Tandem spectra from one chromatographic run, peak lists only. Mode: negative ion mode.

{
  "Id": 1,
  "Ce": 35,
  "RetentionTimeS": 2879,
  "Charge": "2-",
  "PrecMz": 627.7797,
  "peak_list": [[522.7734, 0.04], [600.8869, 0.16], [609.9331, 1.00]]
}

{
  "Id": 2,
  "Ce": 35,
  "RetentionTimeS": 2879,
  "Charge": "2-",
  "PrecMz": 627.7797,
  "peak_list": [[600.9887, 0.37], [610.0420, 1.00], [610.9119, 0.14], [618.8901, 0.14]]
}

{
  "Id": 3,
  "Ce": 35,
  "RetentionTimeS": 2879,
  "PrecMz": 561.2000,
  "peak_list": [[456.2390, 0.26], [490.4550, 0.42], [508.6553, 0.75], [510.0367, 0.35], [515.8602, 0.25], [517.2763, 0.39], [518.1906, 0.40], [525.3650, 0.25], [543.2935, 0.30], [543.9167, 1.00]]
}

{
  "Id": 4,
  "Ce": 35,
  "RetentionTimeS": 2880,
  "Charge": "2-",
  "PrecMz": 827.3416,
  "peak_list": [[523.7787, 0.08], [644.6161, 0.09], [702.1556, 0.72], [753.9562, 0.10], [809.2982, 1.00], [809.9887, 0.49], [812.5408, 0.31], [818.3035, 0.79], [819.0010, 0.40], [1067.4626, 0.10]]
}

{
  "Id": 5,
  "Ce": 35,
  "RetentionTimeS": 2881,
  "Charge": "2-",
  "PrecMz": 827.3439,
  "peak_list": [[530.4519, 0.04], [702.0413, 0.09], [788.5228, 0.08], [794.5327, 0.05], [803.3622, 0.05], [804.2357, 0.14], [809.3986, 0.29], [810.2370, 0.26], [818.6136, 1.00], [819.4521, 0.11]]
}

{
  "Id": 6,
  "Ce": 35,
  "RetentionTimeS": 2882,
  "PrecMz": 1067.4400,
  "peak_list": [[1031.2673, 0.04], [1034.9087, 0.08], [1044.9258, 0.08], [1049.4579, 1.00]]
}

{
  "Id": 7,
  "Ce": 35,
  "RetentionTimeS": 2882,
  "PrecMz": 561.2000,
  "peak_list": [[341.1666, 0.37], [425.2346, 0.77], [432.9500, 0.47], [465.1503, 0.43], [473.2320, 0.42], [474.0398, 0.53], [508.4576, 1.00], [509.4659, 0.50], [516.7678, 0.75], [524.8735, 0.44]]
}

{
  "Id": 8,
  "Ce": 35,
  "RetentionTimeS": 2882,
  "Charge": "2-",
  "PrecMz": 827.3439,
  "peak_list": [[530.3945, 0.04], [701.7745, 0.16], [702.3831, 0.11], [803.5880, 0.26], [809.6100, 0.45], [812.5055, 0.15], [818.5654, 1.00], [1324.5234, 0.04], [1404.6678, 0.04]]
}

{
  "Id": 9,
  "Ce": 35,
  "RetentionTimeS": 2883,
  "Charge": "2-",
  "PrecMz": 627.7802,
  "peak_list": [[449.3209, 0.04], [522.8193, 0.07], [533.2289, 0.05], [569.0269, 0.08], [581.9503, 0.08], [592.0350, 0.04], [600.9838, 0.19], [601.9614, 0.04], [610.0626, 1.00], [610.8292, 0.22]]
}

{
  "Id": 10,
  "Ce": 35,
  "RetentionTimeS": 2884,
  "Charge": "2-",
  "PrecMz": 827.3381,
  "peak_list": [[589.0073, 0.05], [702.1015, 0.19], [702.9432, 0.07], [745.0824, 0.04], [803.6251, 0.11], [809.7054, 0.43], [810.5525, 0.16], [812.5611, 0.11], [818.6151, 1.00], [819.4865, 0.09]]
}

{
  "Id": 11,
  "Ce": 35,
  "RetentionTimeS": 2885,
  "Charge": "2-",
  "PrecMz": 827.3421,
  "peak_list": [[523.6847, 0.05], [589.1138, 0.06], [653.6793, 0.06], [693.1824, 0.05], [702.2038, 0.20], [745.0101, 0.08], [803.6259, 0.24], [809.4603, 0.34], [810.0883, 0.25], [818.5128, 1.00]]
}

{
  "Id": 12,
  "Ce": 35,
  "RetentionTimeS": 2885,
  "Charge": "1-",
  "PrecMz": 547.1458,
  "peak_list": [[269.0332, 1.00]]
}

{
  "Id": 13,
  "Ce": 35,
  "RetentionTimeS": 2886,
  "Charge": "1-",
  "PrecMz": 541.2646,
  "peak_list": [[335.2404, 1.00], [377.2351, 0.24], [416.9120, 0.19], [423.1037, 0.50], [472.8145, 0.40], [480.1802, 0.40], [495.2148, 0.21], [522.1331, 0.21], [523.1890, 0.61], [524.4151, 0.44]]
}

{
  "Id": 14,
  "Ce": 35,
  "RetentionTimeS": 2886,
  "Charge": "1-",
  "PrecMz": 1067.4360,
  "peak_list": [[816.6309, 0.05], [1019.5778, 0.09], [1031.5044, 0.18], [1049.3843, 1.00]]
}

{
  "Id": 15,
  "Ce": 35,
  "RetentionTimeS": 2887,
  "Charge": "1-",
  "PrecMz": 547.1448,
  "peak_list": [[269.1475, 1.00]]
}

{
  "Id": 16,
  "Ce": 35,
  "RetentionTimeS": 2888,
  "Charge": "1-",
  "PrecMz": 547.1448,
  "peak_list": [[269.0468, 1.00], [270.0532, 0.19]]
}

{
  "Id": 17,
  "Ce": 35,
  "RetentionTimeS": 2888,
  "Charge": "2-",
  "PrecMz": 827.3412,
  "peak_list": [[702.1553, 0.09], [803.9040, 0.04], [809.4786, 0.25], [810.2762, 0.17], [812.7059, 0.04], [818.6545, 1.00], [819.5194, 0.17]]
}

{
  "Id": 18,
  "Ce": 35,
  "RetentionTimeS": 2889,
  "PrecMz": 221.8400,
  "peak_list": [[131.0376, 0.06], [178.0919, 0.09], [179.1353, 0.05], [186.0317, 0.05], [193.0403, 0.05], [194.1195, 0.10], [203.0940, 0.44], [203.8656, 1.00], [207.1661, 0.05]]
}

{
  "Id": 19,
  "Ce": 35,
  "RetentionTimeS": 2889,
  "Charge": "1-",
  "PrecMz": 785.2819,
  "peak_list": [[306.2595, 0.43], [547.2684, 0.14], [689.5772, 0.22], [744.4820, 0.18], [749.4808, 0.14], [761.6745, 0.62], [762.5276, 1.00], [763.2469, 0.50], [764.0024, 0.16], [767.3111, 0.33]]
}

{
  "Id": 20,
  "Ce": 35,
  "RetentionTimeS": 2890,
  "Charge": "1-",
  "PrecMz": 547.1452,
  "peak_list": [[269.0614, 1.00]]
}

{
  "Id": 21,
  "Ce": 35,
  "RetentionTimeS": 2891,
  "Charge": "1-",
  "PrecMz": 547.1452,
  "peak_list": [[269.0759, 1.00], [270.0895, 0.26]]
}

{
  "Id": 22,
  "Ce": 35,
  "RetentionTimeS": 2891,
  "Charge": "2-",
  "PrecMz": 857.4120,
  "peak_list": [[511.3159, 0.06], [713.3470, 0.07], [756.3369, 0.05], [818.2330, 0.06], [831.2465, 0.11], [833.5963, 0.05], [835.7421, 0.05], [839.4306, 0.48], [840.1487, 1.00], [1168.5454, 0.06]]
}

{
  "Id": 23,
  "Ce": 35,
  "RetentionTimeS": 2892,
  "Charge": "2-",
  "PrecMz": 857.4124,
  "peak_list": [[511.1809, 0.09], [704.4123, 0.05], [826.5280, 0.05], [831.0263, 0.07], [833.9823, 0.05], [839.7499, 1.00], [842.4227, 0.11], [843.0491, 0.05], [1150.5503, 0.06], [1168.7017, 0.05]]
}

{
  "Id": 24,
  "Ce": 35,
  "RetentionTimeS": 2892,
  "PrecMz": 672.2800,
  "peak_list": [[628.3009, 1.00]]
}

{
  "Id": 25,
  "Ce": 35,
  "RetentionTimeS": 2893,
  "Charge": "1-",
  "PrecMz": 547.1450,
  "peak_list": [[269.0598, 1.00], [270.0643, 0.17]]
}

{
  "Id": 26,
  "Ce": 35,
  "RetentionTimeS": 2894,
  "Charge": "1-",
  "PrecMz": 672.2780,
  "peak_list": [[225.1513, 0.05], [628.3151, 1.00], [636.0676, 0.06]]
}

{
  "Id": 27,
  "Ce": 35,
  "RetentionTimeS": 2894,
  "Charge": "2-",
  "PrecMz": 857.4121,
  "peak_list": [[511.3316, 0.15], [639.8749, 0.08], [713.0745, 0.11], [817.0700, 0.08], [824.6078, 0.15], [833.6738, 0.08], [839.4016, 0.92], [840.1365, 1.00], [870.3425, 0.09], [1168.5840, 0.14]]
}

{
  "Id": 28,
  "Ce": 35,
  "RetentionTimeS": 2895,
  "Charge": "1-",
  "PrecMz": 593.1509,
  "peak_list": [[320.1522, 0.11], [475.2766, 0.09], [505.2162, 0.08], [547.1627, 1.00], [548.0021, 0.06], [549.3718, 0.10], [562.6356, 0.10], [563.2431, 0.06], [571.0479, 0.11], [574.4371, 0.30]]
}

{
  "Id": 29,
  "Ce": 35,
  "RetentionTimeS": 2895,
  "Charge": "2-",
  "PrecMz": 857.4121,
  "peak_list": [[712.9550, 0.09], [818.3613, 0.10], [824.6945, 0.24], [830.9440, 0.12], [833.6963, 0.16], [839.4104, 0.70], [840.1146, 1.00], [843.3017, 0.09], [1150.5303, 0.09], [1168.7349, 0.10]]
}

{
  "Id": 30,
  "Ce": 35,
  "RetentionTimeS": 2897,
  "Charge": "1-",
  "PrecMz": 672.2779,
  "peak_list": [[330.3462, 0.04], [584.4428, 0.04], [628.3773, 1.00], [636.0794, 0.07]]
}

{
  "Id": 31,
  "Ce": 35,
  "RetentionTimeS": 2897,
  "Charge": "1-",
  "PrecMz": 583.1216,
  "peak_list": [[547.2521, 1.00]]
}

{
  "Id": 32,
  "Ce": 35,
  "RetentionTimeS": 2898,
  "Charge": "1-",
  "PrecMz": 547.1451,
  "peak_list": [[269.0492, 0.86], [270.0609, 1.00], [271.1128, 0.15]]
}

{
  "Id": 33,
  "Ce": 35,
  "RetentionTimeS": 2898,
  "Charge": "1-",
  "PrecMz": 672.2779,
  "peak_list": [[225.1445, 0.04], [585.3224, 0.06], [628.3422, 0.39], [629.4033, 1.00], [637.1193, 0.11], [651.4957, 0.06]]
}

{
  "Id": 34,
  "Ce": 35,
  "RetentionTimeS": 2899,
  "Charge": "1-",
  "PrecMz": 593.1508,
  "peak_list": [[329.1769, 0.16], [494.2000, 0.16], [510.1746, 0.18], [531.1342, 0.15], [533.1042, 0.25], [547.2285, 1.00], [549.2524, 0.21], [549.8730, 0.09], [574.7966, 0.60], [575.9072, 0.12]]
}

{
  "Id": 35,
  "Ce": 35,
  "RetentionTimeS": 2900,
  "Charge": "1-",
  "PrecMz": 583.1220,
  "peak_list": [[547.2908, 1.00]]
}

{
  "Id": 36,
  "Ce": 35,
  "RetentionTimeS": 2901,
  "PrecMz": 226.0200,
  "peak_list": [[80.8709, 0.45], [143.8137, 0.05], [146.0731, 1.00], [162.0457, 0.32], [192.0865, 0.06], [208.1430, 0.20], [210.0583, 0.06]]
}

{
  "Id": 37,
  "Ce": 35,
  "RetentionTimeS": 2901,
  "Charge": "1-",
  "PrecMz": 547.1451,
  "peak_list": [[269.0776, 0.90], [270.0831, 1.00], [271.1402, 0.15]]
}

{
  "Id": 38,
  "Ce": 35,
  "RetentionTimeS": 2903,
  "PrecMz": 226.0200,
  "peak_list": [[144.0840, 0.05], [145.9793, 1.00], [162.0193, 0.10], [163.9460, 0.06], [181.8348, 0.05], [208.0693, 0.37]]
}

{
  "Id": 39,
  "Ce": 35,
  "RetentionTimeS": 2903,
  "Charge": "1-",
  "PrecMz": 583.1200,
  "peak_list": [[547.3232, 1.00]]
}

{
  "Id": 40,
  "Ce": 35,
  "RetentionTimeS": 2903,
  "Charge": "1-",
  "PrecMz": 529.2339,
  "peak_list": [[180.0843, 0.77], [224.0334, 0.24], [241.1768, 0.80], [338.3576, 0.43], [370.3047, 0.48], [389.1155, 0.12], [414.1960, 1.00], [493.4686, 0.15], [498.4095, 0.13], [511.1577, 0.76]]
}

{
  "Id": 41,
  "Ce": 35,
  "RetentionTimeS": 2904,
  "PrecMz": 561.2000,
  "peak_list": [[334.3558, 0.17], [471.3534, 0.13], [508.2700, 0.34], [515.1509, 0.35], [517.1978, 0.19], [524.7819, 0.16], [526.3118, 0.21], [530.2846, 0.18], [542.5331, 1.00], [544.2028, 0.15]]
}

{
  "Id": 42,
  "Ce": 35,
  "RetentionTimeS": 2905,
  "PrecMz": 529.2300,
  "peak_list": [[180.1371, 0.52], [223.0509, 0.13], [224.0205, 0.22], [241.1913, 0.64], [338.1998, 0.27], [370.3372, 0.22], [394.7279, 0.10], [414.2679, 1.00], [485.4131, 0.14], [511.1999, 0.45]]
}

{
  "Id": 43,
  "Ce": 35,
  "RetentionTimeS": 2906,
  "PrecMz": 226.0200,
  "peak_list": [[144.0325, 0.08], [145.9969, 1.00], [146.8094, 0.07], [154.0446, 0.05], [161.9997, 0.06], [164.1714, 0.05], [181.9741, 0.05], [208.1407, 0.23], [211.0512, 0.09]]
}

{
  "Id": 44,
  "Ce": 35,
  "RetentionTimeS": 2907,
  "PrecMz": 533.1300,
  "peak_list": [[269.1116, 1.00], [487.0933, 0.08], [487.8113, 0.05], [497.2543, 0.04]]
}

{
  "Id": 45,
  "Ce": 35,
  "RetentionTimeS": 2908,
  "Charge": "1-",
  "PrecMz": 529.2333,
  "peak_list": [[179.9891, 0.53], [223.2401, 0.09], [224.0630, 0.12], [241.1598, 0.60], [338.1700, 0.31], [370.4018, 0.15], [414.1475, 1.00], [483.0833, 0.07], [511.1527, 0.43], [514.3593, 0.10]]
}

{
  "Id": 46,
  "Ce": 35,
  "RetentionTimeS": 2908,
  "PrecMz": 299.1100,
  "peak_list": [[137.0569, 1.00], [239.1400, 0.04], [253.1283, 0.05], [281.1788, 0.12]]
}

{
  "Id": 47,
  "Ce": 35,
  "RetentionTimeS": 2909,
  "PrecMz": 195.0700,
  "peak_list": [[151.0608, 1.00], [177.0492, 1.00]]
}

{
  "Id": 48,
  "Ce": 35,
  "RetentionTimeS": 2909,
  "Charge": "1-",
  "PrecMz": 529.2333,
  "peak_list": [[180.0715, 0.68], [227.1887, 0.20], [241.1417, 1.00], [242.1953, 0.33], [338.1436, 0.29], [370.2664, 0.24], [414.1699, 0.91], [415.1548, 0.47], [511.2698, 0.31], [512.2540, 0.27]]
}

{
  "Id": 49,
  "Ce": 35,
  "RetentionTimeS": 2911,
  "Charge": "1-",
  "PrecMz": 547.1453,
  "peak_list": [[269.0538, 1.00]]
}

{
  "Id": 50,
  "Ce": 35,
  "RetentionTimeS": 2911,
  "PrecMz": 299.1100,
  "peak_list": [[136.9913, 1.00], [281.0309, 0.10]]
}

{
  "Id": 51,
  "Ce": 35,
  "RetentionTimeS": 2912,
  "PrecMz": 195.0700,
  "peak_list": [[150.9773, 0.99], [177.0908, 1.00], [180.1656, 0.05]]
}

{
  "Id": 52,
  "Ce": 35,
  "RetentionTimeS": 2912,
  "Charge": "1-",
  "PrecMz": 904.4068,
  "peak_list": [[508.3306, 0.11], [678.1583, 0.08], [735.2529, 0.04], [807.6224, 0.05], [842.4170, 0.38], [860.2623, 0.29], [861.1337, 0.05], [874.3456, 0.04], [886.3564, 1.00], [887.4860, 0.10]]
}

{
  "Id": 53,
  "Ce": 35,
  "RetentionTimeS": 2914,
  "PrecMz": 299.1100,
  "peak_list": [[136.9557, 1.00], [255.0226, 0.05], [281.1841, 0.07]]
}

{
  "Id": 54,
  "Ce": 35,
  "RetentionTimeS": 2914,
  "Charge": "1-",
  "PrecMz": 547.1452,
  "peak_list": [[269.0612, 1.00], [528.8755, 0.06]]
}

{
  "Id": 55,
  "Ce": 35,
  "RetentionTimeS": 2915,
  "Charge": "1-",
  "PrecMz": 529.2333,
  "peak_list": [[180.0130, 0.62], [223.1309, 0.24], [223.8744, 0.27], [241.2077, 0.89], [242.1185, 0.25], [338.2399, 0.33], [370.1879, 0.20], [414.1739, 1.00], [415.2399, 0.82], [511.2496, 0.53]]
}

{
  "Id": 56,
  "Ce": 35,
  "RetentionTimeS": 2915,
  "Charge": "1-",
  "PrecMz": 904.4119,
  "peak_list": [[753.2139, 0.04], [842.4539, 0.27], [860.4872, 0.24], [868.5135, 0.08], [874.2719, 0.07], [886.3886, 1.00], [887.5507, 0.07]]
}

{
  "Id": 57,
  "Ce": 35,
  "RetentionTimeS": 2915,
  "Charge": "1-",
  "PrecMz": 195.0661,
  "peak_list": [[151.0174, 1.00], [176.9864, 0.92]]
}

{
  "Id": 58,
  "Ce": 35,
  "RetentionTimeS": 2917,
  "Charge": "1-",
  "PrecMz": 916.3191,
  "peak_list": [[306.2140, 0.25], [577.4747, 0.15], [609.4437, 0.41], [666.1652, 0.11], [787.2574, 0.42], [820.2503, 0.19], [836.2565, 0.66], [854.4416, 0.47], [879.8511, 0.20], [898.1876, 1.00]]
}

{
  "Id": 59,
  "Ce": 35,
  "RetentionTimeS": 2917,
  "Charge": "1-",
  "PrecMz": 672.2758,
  "peak_list": [[628.4654, 1.00], [654.2544, 0.13]]
}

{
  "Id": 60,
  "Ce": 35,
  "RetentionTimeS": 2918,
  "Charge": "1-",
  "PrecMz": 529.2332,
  "peak_list": [[180.1145, 0.69], [181.1250, 0.14], [224.0882, 0.19], [241.1254, 0.67], [242.1700, 0.23], [338.2755, 0.25], [414.0900, 1.00], [415.2198, 0.47], [511.2487, 0.30], [512.3523, 0.21]]
}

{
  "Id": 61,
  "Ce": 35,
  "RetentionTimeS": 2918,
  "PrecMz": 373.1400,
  "peak_list": [[317.2078, 0.04], [327.1314, 0.09], [329.1312, 0.05], [337.2907, 0.09], [345.2188, 0.61], [355.1944, 1.00]]
}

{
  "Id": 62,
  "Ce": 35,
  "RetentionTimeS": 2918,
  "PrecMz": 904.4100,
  "peak_list": [[602.4800, 0.06], [608.3195, 0.09], [773.9297, 0.07], [825.6646, 0.07], [841.1420, 0.09], [842.5015, 0.33], [856.3066, 0.06], [860.2605, 0.48], [868.1235, 0.09], [886.2913, 1.00]]
}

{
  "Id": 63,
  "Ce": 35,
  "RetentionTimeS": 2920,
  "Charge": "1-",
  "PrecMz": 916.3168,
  "peak_list": [[306.2458, 0.29], [609.3477, 0.17], [622.2778, 0.10], [625.1742, 0.07], [643.2595, 0.07], [787.2002, 0.17], [836.3776, 0.61], [854.3200, 1.00], [889.1979, 0.08], [898.2023, 0.71]]
}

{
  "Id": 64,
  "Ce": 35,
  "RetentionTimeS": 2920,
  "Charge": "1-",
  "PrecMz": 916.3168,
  "peak_list": [[306.0869, 0.46], [663.9097, 0.47], [788.1695, 0.36], [838.2501, 0.43], [856.4876, 0.67], [870.1824, 0.39], [874.3458, 0.49], [886.3785, 1.00], [900.0799, 0.66], [901.0140, 0.68]]
}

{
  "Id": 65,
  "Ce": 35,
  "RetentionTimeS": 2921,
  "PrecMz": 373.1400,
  "peak_list": [[317.2263, 0.05], [327.1439, 0.11], [337.1884, 0.06], [345.2773, 0.60], [355.1709, 1.00]]
}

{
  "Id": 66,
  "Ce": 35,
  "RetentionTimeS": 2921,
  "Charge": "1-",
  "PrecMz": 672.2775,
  "peak_list": [[628.3685, 1.00], [654.3046, 0.16]]
}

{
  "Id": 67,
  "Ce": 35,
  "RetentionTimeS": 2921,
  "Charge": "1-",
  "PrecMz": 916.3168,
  "peak_list": [[582.0845, 0.32], [626.5038, 0.11], [649.1622, 0.11], [666.2731, 0.18], [788.3682, 0.18], [837.3960, 0.72], [855.2615, 0.47], [880.9296, 0.34], [898.6669, 0.13], [899.3614, 1.00]]
}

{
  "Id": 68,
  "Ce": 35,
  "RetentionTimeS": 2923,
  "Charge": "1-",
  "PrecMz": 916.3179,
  "peak_list": [[305.9111, 0.20], [565.3148, 0.18], [609.3345, 0.17], [625.4422, 0.18], [722.8478, 0.14], [723.4647, 0.23], [836.3101, 0.82], [854.3194, 0.59], [879.9879, 0.16], [898.1302, 1.00]]
}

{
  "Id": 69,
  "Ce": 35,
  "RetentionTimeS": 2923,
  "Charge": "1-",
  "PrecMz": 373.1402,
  "peak_list": [[317.1900, 0.05], [327.1634, 0.14], [337.1241, 0.07], [345.1629, 0.69], [355.1421, 1.00]]
}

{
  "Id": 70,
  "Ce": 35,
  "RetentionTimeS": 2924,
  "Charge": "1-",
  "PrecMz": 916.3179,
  "peak_list": [[306.1412, 0.34], [308.2033, 0.26], [567.3976, 0.20], [838.4585, 0.37], [856.3772, 0.44], [874.2459, 0.15], [882.1799, 0.17], [886.1661, 0.39], [900.2047, 1.00], [900.9553, 0.23]]
}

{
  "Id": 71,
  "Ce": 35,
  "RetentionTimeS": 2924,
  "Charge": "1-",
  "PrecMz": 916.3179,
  "peak_list": [[306.1672, 0.18], [610.4026, 0.22], [626.0809, 0.39], [770.0121, 0.38], [788.2728, 0.41], [837.2624, 1.00], [855.4233, 0.60], [870.8924, 0.24], [898.6194, 0.17], [899.3804, 0.76]]
}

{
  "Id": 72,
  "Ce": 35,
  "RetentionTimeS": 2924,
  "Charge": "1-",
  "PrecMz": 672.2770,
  "peak_list": [[339.2121, 0.04], [391.1727, 0.05], [534.3894, 0.05], [537.6793, 0.04], [582.9310, 0.08], [611.1268, 0.07], [625.6759, 0.06], [628.3807, 1.00], [654.2971, 0.16], [655.6566, 0.05]]
}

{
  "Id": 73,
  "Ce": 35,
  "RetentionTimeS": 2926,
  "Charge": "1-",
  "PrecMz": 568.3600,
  "peak_list": [[508.4671, 1.00]]
}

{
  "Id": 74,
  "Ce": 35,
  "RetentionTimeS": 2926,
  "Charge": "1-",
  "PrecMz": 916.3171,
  "peak_list": [[306.1818, 0.81], [595.1465, 0.16], [611.6810, 0.27], [613.4710, 0.19], [752.1788, 0.21], [856.4439, 0.66], [886.4565, 0.27], [900.2055, 1.00], [903.0646, 0.23], [903.6878, 0.17]]
}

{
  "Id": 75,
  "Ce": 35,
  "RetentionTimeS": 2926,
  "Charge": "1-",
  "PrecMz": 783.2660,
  "peak_list": [[306.1841, 1.00], [476.2548, 0.26], [585.1373, 0.26], [637.4597, 0.36], [651.1251, 0.21], [677.5598, 0.51], [701.3444, 0.25], [723.1533, 0.33], [725.3613, 0.36], [747.1301, 0.74]]
}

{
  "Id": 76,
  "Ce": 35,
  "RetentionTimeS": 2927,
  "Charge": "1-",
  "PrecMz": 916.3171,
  "peak_list": [[306.0503, 0.10], [565.5793, 0.12], [769.9800, 0.32], [808.7443, 0.18], [837.3963, 0.71], [855.4586, 1.00], [873.3111, 0.13], [881.0981, 0.18], [899.3240, 0.90], [902.5024, 0.35]]
}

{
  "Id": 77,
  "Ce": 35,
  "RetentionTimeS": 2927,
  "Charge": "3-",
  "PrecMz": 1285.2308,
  "peak_list": [[986.5649, 0.12], [1213.0083, 0.11], [1231.9119, 0.14], [1243.9329, 0.15], [1249.8052, 0.37], [1252.0754, 0.10], [1258.3821, 0.23], [1264.3496, 1.00], [1363.1595, 0.17], [1385.0138, 0.22]]
}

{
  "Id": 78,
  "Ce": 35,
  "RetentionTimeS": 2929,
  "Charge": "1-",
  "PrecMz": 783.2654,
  "peak_list": [[287.9418, 0.21], [306.2759, 1.00], [326.8620, 0.18], [608.6060, 0.26], [637.6108, 0.22], [702.5582, 0.33], [739.3065, 0.31], [755.4641, 0.26], [764.4665, 0.49], [765.2797, 0.18]]
}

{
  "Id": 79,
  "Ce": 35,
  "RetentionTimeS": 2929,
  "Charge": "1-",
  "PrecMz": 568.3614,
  "peak_list": [[508.4346, 1.00]]
}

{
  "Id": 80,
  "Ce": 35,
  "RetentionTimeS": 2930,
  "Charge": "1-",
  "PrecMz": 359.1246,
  "peak_list": [[315.1768, 1.00]]
}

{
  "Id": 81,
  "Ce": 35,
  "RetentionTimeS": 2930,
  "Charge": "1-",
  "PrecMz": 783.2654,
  "peak_list": [[306.1163, 0.31], [346.3272, 0.37], [437.1736, 0.30], [531.1547, 0.59], [542.6605, 0.31], [553.7989, 0.51], [738.2982, 0.56], [756.2560, 0.31], [761.4662, 1.00], [774.7645, 0.52]]
}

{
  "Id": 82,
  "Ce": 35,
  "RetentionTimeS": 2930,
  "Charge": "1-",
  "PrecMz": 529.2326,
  "peak_list": [[180.0401, 0.89], [223.0626, 0.15], [241.1872, 0.97], [310.3348, 0.16], [338.2299, 0.29], [370.2116, 0.18], [414.1149, 1.00], [483.2883, 0.15], [510.5767, 0.17], [511.5186, 0.21]]
}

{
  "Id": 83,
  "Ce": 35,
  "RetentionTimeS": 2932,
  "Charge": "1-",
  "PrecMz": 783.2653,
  "peak_list": [[306.1711, 1.00], [476.2613, 0.48], [591.6008, 0.34], [654.3272, 0.47], [663.5888, 0.42], [703.3423, 0.37], [721.6187, 0.38], [734.8441, 0.44], [758.5058, 0.37], [765.4197, 0.32]]
}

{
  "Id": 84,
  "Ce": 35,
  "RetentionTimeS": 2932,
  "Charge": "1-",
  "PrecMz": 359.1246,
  "peak_list": [[315.1690, 1.00]]
}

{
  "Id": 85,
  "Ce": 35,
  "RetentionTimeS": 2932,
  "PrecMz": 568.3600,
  "peak_list": [[508.3856, 1.00]]
}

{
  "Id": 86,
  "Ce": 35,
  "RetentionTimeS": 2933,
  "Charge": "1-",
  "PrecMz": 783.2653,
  "peak_list": [[437.1840, 0.84], [625.3471, 0.67], [654.1779, 0.38], [656.2764, 0.55], [738.0723, 0.62], [741.1060, 0.52], [749.6436, 0.68], [762.0215, 0.47], [765.8402, 0.64], [774.6600, 1.00]]
}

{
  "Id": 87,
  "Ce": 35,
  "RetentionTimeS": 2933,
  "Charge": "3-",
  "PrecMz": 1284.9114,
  "peak_list": [[1218.0010, 0.10], [1232.1978, 0.10], [1243.9612, 0.11], [1249.6865, 0.15], [1255.7322, 0.24], [1258.5544, 0.43], [1264.4177, 1.00], [1270.3418, 0.16], [1363.2273, 0.12], [1385.3990, 0.19]]
}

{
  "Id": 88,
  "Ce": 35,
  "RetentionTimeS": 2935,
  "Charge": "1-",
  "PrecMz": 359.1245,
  "peak_list": [[315.1590, 1.00]]
}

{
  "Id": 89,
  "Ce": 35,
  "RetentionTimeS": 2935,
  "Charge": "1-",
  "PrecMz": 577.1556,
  "peak_list": [[284.0848, 0.21], [299.1049, 1.00], [568.1820, 0.10]]
}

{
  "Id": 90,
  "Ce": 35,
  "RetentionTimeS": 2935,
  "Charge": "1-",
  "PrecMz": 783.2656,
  "peak_list": [[306.1404, 0.79], [307.1403, 0.65], [564.0856, 0.18], [661.8230, 0.56], [669.4940, 0.26], [693.8412, 0.41], [737.7731, 1.00], [740.6415, 0.29], [747.3558, 0.39], [765.2593, 0.34]]
}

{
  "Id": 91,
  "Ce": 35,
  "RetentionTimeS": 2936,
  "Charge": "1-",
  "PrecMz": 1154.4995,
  "peak_list": [[605.4872, 0.04], [685.3466, 0.08], [1062.5449, 0.05], [1106.4856, 0.17], [1118.3610, 0.07], [1124.4414, 0.07], [1136.5347, 1.00]]
}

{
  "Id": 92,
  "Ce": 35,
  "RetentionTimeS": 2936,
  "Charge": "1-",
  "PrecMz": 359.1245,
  "peak_list": [[315.1696, 0.87], [316.1716, 1.00]]
}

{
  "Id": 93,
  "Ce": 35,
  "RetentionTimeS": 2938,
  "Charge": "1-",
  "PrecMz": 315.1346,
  "peak_list": [[146.0263, 0.11], [215.0607, 0.16], [228.2061, 0.04], [243.1447, 0.73], [269.2303, 0.18], [271.2329, 0.47], [287.1817, 1.00], [297.1364, 0.16]]
}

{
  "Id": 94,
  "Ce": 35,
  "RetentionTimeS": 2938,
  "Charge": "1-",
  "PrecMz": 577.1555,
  "peak_list": [[284.0833, 0.24], [299.1273, 1.00], [568.0352, 0.11]]
}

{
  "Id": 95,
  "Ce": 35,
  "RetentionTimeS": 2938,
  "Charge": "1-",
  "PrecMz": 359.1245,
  "peak_list": [[315.2163, 1.00], [316.1872, 0.74]]
}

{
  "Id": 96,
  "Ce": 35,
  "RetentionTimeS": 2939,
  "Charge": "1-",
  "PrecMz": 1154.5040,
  "peak_list": [[685.4391, 0.10], [1106.2841, 0.07], [1118.5015, 0.08], [1136.4938, 1.00]]
}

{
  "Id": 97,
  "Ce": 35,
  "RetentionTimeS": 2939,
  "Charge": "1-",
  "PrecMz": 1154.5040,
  "peak_list": [[685.4504, 0.09], [1106.4177, 0.10], [1107.5513, 0.05], [1118.7478, 0.08], [1119.4213, 0.06], [1124.5374, 0.05], [1125.6176, 0.06], [1136.4666, 1.00], [1137.4567, 0.83]]
}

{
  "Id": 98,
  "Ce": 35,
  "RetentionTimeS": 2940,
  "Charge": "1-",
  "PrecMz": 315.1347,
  "peak_list": [[146.0336, 0.11], [215.1687, 0.13], [228.2161, 0.04], [243.1157, 0.67], [269.1099, 0.17], [271.1614, 0.52], [287.2104, 1.00], [297.1921, 0.11]]
}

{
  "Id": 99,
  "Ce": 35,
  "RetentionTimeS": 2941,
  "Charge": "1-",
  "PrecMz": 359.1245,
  "peak_list": [[315.1822, 1.00], [316.1469, 0.92]]
}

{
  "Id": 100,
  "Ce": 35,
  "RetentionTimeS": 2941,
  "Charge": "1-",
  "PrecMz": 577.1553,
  "peak_list": [[284.1355, 0.26], [299.0854, 1.00], [559.1391, 0.05], [567.8759, 0.05]]
}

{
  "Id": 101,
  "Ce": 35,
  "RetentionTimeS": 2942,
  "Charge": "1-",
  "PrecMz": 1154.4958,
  "peak_list": [[685.2375, 0.06], [1106.3816, 0.06], [1118.2871, 0.09], [1124.4958, 0.07], [1136.5420, 1.00]]
}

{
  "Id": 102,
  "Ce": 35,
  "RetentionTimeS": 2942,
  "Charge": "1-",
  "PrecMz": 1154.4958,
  "peak_list": [[685.3624, 0.16], [860.4187, 0.05], [972.4653, 0.07], [990.4600, 0.04], [1106.7097, 0.12], [1107.6382, 0.06], [1118.6362, 0.06], [1125.7115, 0.07], [1136.4594, 1.00], [1137.5150, 0.83]]
}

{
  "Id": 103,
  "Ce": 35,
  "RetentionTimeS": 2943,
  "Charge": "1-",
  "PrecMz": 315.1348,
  "peak_list": [[146.0605, 0.09], [215.1372, 0.11], [228.1736, 0.04], [243.1102, 0.60], [269.2225, 0.14], [271.2218, 0.57], [287.1367, 1.00], [297.0699, 0.12]]
}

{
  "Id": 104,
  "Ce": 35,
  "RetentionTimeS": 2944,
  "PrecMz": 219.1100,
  "peak_list": [[201.0595, 1.00], [201.8539, 0.05]]
}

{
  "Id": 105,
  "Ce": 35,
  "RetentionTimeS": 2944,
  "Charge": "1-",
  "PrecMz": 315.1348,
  "peak_list": [[216.1139, 0.12], [243.1755, 0.50], [244.1561, 0.58], [269.1337, 0.12], [270.1088, 0.18], [271.1464, 0.33], [272.2000, 0.49], [287.2382, 0.73], [288.2664, 1.00], [297.3069, 0.11]]
}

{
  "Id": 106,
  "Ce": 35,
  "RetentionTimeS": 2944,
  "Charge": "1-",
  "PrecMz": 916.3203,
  "peak_list": [[565.3123, 0.29], [625.3553, 0.37], [771.9994, 0.30], [787.1163, 0.29], [844.2805, 0.32], [854.4371, 0.45], [879.9053, 0.37], [884.4879, 0.27], [885.3276, 0.55], [897.6315, 1.00]]
}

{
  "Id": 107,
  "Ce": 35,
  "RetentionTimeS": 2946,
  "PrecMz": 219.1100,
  "peak_list": [[201.0556, 1.00], [201.8104, 0.06]]
}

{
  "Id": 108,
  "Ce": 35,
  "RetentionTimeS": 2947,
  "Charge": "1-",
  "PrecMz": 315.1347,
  "peak_list": [[145.9571, 0.15], [243.0884, 0.51], [244.2103, 0.62], [269.2803, 0.13], [270.1652, 0.18], [271.1870, 0.62], [272.1641, 0.55], [287.2406, 1.00], [288.2473, 0.77], [297.2370, 0.20]]
}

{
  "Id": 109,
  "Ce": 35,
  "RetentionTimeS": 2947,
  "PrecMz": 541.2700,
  "peak_list": [[329.2271, 0.04], [423.3788, 0.08], [481.1794, 0.25], [493.4100, 0.05], [494.4442, 0.05], [503.1860, 0.04], [511.3099, 0.29], [512.2490, 0.06], [523.3174, 1.00], [524.3519, 0.16]]
}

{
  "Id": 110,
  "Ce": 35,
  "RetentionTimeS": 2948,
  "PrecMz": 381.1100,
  "peak_list": [[309.0502, 0.10], [335.1724, 0.31], [337.2854, 1.00], [342.9779, 0.05], [353.1436, 0.33], [363.3300, 0.29]]
}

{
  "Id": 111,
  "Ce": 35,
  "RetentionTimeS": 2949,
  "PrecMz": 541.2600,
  "peak_list": [[317.2798, 0.05], [423.3909, 0.07], [481.3178, 0.26], [482.4145, 0.06], [511.3449, 0.46], [512.4120, 0.12], [523.3487, 1.00], [524.4362, 0.30]]
}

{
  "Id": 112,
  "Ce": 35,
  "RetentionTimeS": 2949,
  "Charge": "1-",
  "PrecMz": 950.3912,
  "peak_list": [[774.3625, 0.05], [914.1589, 0.04], [932.4810, 1.00]]
}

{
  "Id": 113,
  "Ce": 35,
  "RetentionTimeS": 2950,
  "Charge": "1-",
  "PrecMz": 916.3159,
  "peak_list": [[609.2949, 0.34], [625.2079, 0.34], [736.2014, 0.24], [818.5333, 0.27], [836.2801, 0.37], [854.0332, 0.98], [892.9053, 0.22], [893.7868, 0.26], [898.3661, 1.00], [906.0822, 0.29]]
}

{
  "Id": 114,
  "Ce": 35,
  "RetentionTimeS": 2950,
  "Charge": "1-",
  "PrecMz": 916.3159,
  "peak_list": [[304.2325, 0.16], [306.3140, 0.33], [654.4360, 0.14], [668.3294, 0.26], [789.2455, 0.29], [886.2269, 0.20], [896.4080, 0.23], [900.0262, 0.39], [901.8810, 0.13], [903.2874, 1.00]]
}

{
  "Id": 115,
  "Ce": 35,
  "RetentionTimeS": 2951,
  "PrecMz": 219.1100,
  "peak_list": [[201.0676, 1.00], [201.9885, 0.05]]
}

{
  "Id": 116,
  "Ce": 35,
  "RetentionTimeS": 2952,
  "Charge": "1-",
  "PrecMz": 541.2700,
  "peak_list": [[405.2581, 0.06], [423.2820, 0.05], [481.3241, 0.20], [482.5121, 0.04], [493.2621, 0.06], [505.3573, 0.07], [511.4017, 0.60], [512.4213, 0.07], [523.2830, 1.00], [524.3786, 0.19]]
}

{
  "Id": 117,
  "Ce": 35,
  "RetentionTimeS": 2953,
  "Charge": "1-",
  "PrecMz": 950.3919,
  "peak_list": [[932.3563, 1.00]]
}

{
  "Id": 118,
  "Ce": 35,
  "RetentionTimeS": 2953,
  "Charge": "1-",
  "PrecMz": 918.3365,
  "peak_list": [[306.1163, 1.00], [611.3181, 0.20], [645.1740, 0.36], [765.8209, 0.21], [771.1846, 0.23], [817.4113, 0.39], [844.5512, 0.29], [886.4434, 0.47], [899.5623, 0.34], [903.4782, 0.31]]
}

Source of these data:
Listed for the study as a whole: food metagenome, blank sample
Acquired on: LTQ-FT (Thermo Fisher Scientific)
This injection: food: Pork sausage Vienna; organism: food metagenome
Title: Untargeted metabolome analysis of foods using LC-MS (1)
